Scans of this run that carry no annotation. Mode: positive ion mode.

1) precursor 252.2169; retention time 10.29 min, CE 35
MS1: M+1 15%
# mass/charge	I(rel)
175.089	50
196.926	26
207.068	999
208.086	58
233.041	31
235.130	30

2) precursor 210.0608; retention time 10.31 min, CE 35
# mass/charge	I(rel)
174.986	88
192.957	999
193.932	37

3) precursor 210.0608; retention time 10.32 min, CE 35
# mass/charge	I(rel)
174.980	85
192.904	999
194.001	40

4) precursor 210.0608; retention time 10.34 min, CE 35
# mass/charge	I(rel)
174.914	93
192.871	999
193.887	46

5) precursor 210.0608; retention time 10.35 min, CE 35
# mass/charge	I(rel)
175.054	88
192.908	999
193.929	29

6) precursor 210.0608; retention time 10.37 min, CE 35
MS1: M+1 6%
# mass/charge	I(rel)
174.995	96
192.927	999
194.012	43

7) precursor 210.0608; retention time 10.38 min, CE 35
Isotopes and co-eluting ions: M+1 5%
# mass/charge	I(rel)
175.028	93
192.905	999
193.841	53

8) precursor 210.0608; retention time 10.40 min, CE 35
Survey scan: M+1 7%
# mass/charge	I(rel)
174.941	92
192.912	999
193.985	35

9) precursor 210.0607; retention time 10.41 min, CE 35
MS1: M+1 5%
# mass/charge	I(rel)
174.966	99
192.899	999
194.014	39

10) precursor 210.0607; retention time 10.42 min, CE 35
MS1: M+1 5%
# mass/charge	I(rel)
174.875	89
192.926	999
193.900	46

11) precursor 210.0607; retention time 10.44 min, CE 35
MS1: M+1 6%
# mass/charge	I(rel)
175.003	84
192.862	999
193.886	37

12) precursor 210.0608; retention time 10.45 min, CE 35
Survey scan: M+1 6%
# mass/charge	I(rel)
174.887	90
192.938	999
193.903	38

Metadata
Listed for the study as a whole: Lotus japonicus, blank sample
MS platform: LTQ-FT (Thermo Fisher Scientific)
Sample: ecotype: MG-20; organism: Lotus japonicus; tissue: flower
Data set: Lotus japonicus flower metabolite analysis
Repository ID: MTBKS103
